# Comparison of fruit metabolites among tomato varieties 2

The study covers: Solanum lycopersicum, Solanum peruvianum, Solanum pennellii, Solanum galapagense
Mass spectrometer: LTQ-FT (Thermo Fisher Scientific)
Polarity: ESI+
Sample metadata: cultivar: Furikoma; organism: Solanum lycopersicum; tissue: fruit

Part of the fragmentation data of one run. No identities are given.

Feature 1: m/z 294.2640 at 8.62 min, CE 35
m/z 249.058:100

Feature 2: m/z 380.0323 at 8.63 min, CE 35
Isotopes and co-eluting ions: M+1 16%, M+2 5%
m/z 311.969:100

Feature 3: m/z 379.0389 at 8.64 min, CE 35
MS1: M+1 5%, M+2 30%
m/z 311.007:100;309.992:29

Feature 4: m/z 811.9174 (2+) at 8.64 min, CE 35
m/z 737.154:100;680.957:32;788.975:23;737.947:20;680.141:19;1166.535:12;1165.615:11;723.379:11;666.956:10;794.401:6;1223.548:6;666.170:5;1222.552:5;1066.426:5;793.755:5;722.749:4;1067.458:4

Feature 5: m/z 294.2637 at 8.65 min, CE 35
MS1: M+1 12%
m/z 249.028:100

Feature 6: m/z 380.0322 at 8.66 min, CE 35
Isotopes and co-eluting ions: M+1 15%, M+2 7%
m/z 311.955:100

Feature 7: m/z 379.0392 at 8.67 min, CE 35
m/z 310.990:100;310.002:30

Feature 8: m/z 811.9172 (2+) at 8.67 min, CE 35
m/z 737.109:100;680.974:29;789.055:21;680.250:19;737.934:18;723.243:13;1166.525:13;794.104:11;1165.521:9;667.029:7;1223.540:7;666.207:6;1164.534:6;802.570:5;728.753:5;1066.490:4;1067.462:4

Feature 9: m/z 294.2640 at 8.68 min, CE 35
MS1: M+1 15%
m/z 249.158:100

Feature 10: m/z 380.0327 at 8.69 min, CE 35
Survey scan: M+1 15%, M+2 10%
m/z 311.928:100

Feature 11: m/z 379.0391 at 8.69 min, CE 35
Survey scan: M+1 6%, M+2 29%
m/z 310.926:100;309.931:29

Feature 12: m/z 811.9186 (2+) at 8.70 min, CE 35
m/z 737.482:100;680.921:42;736.741:36;788.947:32;680.179:22;1166.486:15;1165.494:14;794.201:11;667.094:11;723.532:10;728.422:8;1223.476:8;666.288:7;722.700:6;1164.508:6;1066.408:5;1067.407:5;1222.579:5

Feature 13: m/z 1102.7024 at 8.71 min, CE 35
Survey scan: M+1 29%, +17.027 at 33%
m/z 666.301:100;665.229:87;1084.521:46;1044.330:31;648.252:26;647.333:23;485.392:17;892.565:13;486.264:9;893.428:9;487.337:9;971.516:8;607.233:7;339.275:6;608.387:5;340.053:5;746.276:5;989.494:5

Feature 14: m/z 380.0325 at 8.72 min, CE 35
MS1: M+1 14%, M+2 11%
m/z 311.954:100

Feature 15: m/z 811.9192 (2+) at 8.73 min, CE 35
m/z 737.508:100;736.803:52;680.958:45;788.970:25;680.216:22;1166.485:17;666.670:14;1165.457:13;794.145:12;723.461:10;1223.564:8;1066.438:8;738.392:8;1222.645:7;802.636:6;1164.395:4;722.753:4;1067.515:4

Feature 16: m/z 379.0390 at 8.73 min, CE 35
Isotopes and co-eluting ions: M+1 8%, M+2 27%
m/z 310.981:100;309.942:33

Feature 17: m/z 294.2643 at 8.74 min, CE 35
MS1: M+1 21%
m/z 249.067:100

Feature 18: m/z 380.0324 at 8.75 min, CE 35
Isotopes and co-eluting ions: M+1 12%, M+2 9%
m/z 311.940:100

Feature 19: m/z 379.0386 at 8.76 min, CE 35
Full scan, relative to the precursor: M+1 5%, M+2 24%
m/z 310.968:100;310.012:29

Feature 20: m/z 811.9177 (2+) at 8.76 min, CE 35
m/z 737.473:100;680.699:52;736.737:46;788.961:25;723.286:18;1165.574:16;1166.583:13;666.984:13;794.091:13;679.959:11;681.465:9;1223.542:8;1164.490:7;802.628:7;1067.467:6;1222.543:6;666.178:6;1066.544:5;728.590:5;738.427:5;995.430:4

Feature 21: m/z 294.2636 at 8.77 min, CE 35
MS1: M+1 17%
m/z 249.018:100

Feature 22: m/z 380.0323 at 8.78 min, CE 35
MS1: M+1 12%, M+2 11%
m/z 311.927:100

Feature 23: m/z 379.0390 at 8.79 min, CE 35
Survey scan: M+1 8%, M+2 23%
m/z 310.976:100;309.971:31

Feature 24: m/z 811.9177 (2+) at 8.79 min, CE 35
m/z 737.454:100;680.906:37;736.712:25;788.942:22;680.235:17;1166.567:12;723.243:12;666.896:10;794.146:9;1165.565:9;728.471:8;1164.631:7;1066.527:6;1223.568:5;738.476:4;666.081:4

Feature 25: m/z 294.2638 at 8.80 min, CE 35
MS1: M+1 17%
m/z 249.040:100

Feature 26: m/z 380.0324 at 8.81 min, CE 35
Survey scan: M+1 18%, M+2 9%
m/z 311.942:100

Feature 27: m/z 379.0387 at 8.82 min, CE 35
m/z 310.991:100;309.995:31

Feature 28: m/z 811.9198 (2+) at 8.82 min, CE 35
m/z 737.432:100;680.695:44;736.654:31;789.091:27;1166.494:17;794.226:17;723.554:14;681.402:14;666.604:13;679.957:11;1165.517:10;728.641:9;1223.517:6;1067.500:6;722.644:6;1066.487:5;738.429:4;1167.582:4;665.728:4

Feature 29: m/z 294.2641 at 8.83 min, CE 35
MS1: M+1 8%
m/z 249.064:100

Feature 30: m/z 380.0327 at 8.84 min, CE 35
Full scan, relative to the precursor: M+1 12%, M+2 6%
m/z 311.916:100
